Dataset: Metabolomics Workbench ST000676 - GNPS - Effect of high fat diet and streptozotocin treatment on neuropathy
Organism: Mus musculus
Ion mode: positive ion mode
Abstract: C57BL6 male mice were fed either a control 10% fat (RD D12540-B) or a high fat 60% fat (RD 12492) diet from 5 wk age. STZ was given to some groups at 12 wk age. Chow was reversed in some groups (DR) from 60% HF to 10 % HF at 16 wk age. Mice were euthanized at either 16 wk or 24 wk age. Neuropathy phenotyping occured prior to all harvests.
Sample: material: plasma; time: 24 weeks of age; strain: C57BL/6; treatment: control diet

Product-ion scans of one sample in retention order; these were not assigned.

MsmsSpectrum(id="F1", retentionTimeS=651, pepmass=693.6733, peaks=[(135.1164,2),(147.1160,3),(161.1314,3),(175.1466,2),(233.2262,1),(243.2104,2),(244.2130,1),(369.3513,82),(370.3554,100),(676.6072,3)])

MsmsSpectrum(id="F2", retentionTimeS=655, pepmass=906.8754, peaks=[(577.5148,25),(578.5229,40),(579.5262,38),(603.5375,15),(604.5395,46),(605.5457,74),(606.5548,89),(607.5590,100),(632.5695,41),(633.5748,57)])

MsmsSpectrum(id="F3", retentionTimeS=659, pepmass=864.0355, peaks=[(563.5398,44),(564.5436,100),(566.5587,5),(578.5106,4),(589.5551,8),(590.5548,19),(592.5722,12),(603.5318,6),(604.5406,10),(846.7963,15)])

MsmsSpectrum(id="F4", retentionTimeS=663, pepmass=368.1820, peaks=[(88.0761,1),(88.1126,100),(89.1152,45),(90.1196,6),(102.0887,1),(199.9648,2),(281.1061,2),(323.3137,4),(351.2530,1)])

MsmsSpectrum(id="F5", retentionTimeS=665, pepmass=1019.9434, peaks=[(369.3513,21),(937.8208,100),(1019.9495,79)])

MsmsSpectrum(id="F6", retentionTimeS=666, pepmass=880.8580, peaks=[(523.4731,1),(535.5469,8),(551.5019,23),(579.5362,100),(593.5498,40),(607.5660,82),(635.6012,3)])

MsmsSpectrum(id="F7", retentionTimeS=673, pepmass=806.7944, peaks=[(184.0719,23),(507.5124,10),(533.5294,54),(535.5434,44),(561.5606,9),(623.5115,3),(721.4742,3),(747.4878,3),(789.7870,5),(806.8010,100)])

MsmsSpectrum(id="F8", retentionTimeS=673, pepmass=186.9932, peaks=[(88.0184,4),(88.1109,4),(104.9917,100),(105.0357,5),(123.0802,5),(127.9554,15),(145.0974,6),(151.0753,4),(169.9650,23),(186.9934,50)])

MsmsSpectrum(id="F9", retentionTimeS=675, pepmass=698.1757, peaks=[(521.1340,12),(521.1605,1),(594.1658,14),(594.2154,3),(612.1729,1),(638.1586,100),(656.1558,7),(656.1813,6),(681.4329,2),(698.1840,66)])

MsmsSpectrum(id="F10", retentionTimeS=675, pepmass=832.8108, peaks=[(184.0760,2),(533.5239,6),(535.5447,44),(559.5446,33),(561.5611,8),(649.5150,2),(773.4802,1),(773.5264,2),(815.7905,1),(832.8068,100)])

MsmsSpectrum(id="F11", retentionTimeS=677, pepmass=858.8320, peaks=[(535.5461,1),(557.5373,3),(559.5426,20),(561.5651,26),(563.5845,6),(585.5583,7),(587.5744,2),(763.4927,2),(841.8107,6),(858.8233,100)])

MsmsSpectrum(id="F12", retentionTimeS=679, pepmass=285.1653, peaks=[(88.1118,3),(142.0862,8),(155.0309,17),(173.0387,3),(181.0123,14),(199.0252,6),(201.1270,3),(226.9930,12),(229.1035,9),(285.1669,100)])

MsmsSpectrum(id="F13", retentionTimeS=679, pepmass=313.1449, peaks=[(91.0545,72),(105.0298,18),(149.0225,100),(187.0297,12),(205.0841,34),(226.9838,9),(239.0677,7),(269.0322,36),(295.1624,6),(313.1460,54)])

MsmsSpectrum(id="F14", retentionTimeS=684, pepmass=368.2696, peaks=[(88.1124,100),(89.1154,52),(90.1188,8),(102.0914,2),(199.9669,4),(302.1486,2),(323.3097,4),(368.2666,63)])

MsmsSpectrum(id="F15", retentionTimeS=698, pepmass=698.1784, peaks=[(498.1596,1),(521.1442,10),(579.1650,2),(593.1805,1),(594.1719,16),(638.1582,100),(638.2702,1),(656.1736,14),(681.4854,1),(698.1841,61)])

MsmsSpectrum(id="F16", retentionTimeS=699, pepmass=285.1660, peaks=[(88.1111,3),(142.0874,4),(155.0302,22),(173.0408,6),(181.0119,16),(201.1211,5),(224.9109,6),(226.9989,17),(229.1042,9),(285.1666,100)])

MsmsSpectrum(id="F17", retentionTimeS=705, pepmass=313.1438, peaks=[(91.0540,58),(105.0276,17),(149.0228,100),(187.0291,9),(205.0853,31),(226.9849,12),(239.0687,5),(244.9540,5),(269.0361,41),(313.1448,48)])

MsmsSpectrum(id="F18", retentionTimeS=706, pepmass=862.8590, peaks=[(505.4957,1),(533.5353,2),(535.5468,5),(561.5597,14),(563.5770,41),(589.5934,29),(591.6071,8),(780.5515,2),(845.8493,2),(862.8586,100)])

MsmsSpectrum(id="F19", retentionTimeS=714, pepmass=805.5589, peaks=[(413.2652,25),(414.2698,42),(415.2727,25),(622.4871,4),(743.4579,7),(745.4600,6),(746.4870,3),(787.5865,1),(787.6808,1),(805.5554,100)])

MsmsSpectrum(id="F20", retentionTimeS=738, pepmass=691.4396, peaks=[(301.1405,32),(369.3515,5),(370.3545,6),(413.2661,100)])

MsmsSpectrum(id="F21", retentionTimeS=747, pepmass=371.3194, peaks=[(59.0621,15),(88.1118,10),(129.0541,25),(166.9507,35),(244.9893,9),(259.1893,8),(266.9789,13),(268.9770,100),(326.9902,6),(371.3152,49)])

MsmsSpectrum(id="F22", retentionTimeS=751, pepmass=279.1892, peaks=[(57.0721,5),(65.0403,5),(93.0339,6),(121.0282,26),(149.0226,100),(149.8225,2),(150.0117,1),(205.0852,30)])
